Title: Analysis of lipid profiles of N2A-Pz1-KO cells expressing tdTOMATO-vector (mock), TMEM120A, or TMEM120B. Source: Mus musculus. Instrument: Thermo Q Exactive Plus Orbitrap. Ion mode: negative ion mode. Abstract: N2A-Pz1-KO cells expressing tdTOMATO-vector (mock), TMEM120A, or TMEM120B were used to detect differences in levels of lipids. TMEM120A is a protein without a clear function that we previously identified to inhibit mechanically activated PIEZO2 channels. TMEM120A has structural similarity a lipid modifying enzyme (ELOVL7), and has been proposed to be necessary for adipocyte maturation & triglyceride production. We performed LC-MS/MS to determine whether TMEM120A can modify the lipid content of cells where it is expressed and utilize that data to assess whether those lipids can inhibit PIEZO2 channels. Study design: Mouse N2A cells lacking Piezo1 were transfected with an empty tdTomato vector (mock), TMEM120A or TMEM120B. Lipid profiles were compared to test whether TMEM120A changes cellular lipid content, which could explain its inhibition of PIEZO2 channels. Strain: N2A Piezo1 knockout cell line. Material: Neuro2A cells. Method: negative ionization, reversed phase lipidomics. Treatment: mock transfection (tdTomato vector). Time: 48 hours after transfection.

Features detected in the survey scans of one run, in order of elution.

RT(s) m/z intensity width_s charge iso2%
735 402.3080 2.4e5 8 - -
735 978.7824 2.3e5 9 - -
735 540.5079 1.9e5 8 - -
736 286.2709 3.2e5 10 - -
736 461.2877 3.0e5 9 - -
736 418.2839 2.3e5 5 - -
736 835.2636 1.3e5 22 - -
736 346.2804 2.7e5 8 - -
736 260.0454 2.4e5 7 - -
736 343.2198 2.0e5 8 - -
736 283.5684 1.6e5 5 - -
736 1058.5545 1.3e5 4 - -
737 423.2260 3.1e5 11 - -
737 482.2545 2.5e5 4 - -
737 465.3070 2.3e5 10 - -
737 426.8766 1.5e5 6 - -
737 293.1774 1.2e5 8 - -
738 570.5458 2.4e5 11 - -
738 394.2712 2.3e5 11 - -
738 932.2836 2.2e5 11 - -
738 566.5236 1.6e5 4 - -
738 477.0274 1.5e5 20 - -
738 428.2863 1.4e5 11 - -
738 381.2570 1.3e5 7 - -
738 347.2882 2.7e5 6 - -
738 431.0478 1.4e5 9 - -
738 441.0693 1.1e5 6 - -
739 381.2487 2.8e5 10 - -
739 915.6022 2.7e5 2 - -
739 470.2545 1.9e5 7 - -
739 827.5079 1.8e5 6 - -
739 605.4919 1.5e5 4 - -
739 795.5209 1.5e5 15 - -
739 282.9617 1.3e5 6 - -
739 345.2565 2.5e5 9 - -
739 437.2748 2.4e5 6 - -
739 773.5271 1.1e5 8 - -
740 933.5365 2.1e5 16 - -
740 479.0245 1.8e5 16 - -
740 616.5373 1.6e5 9 - -
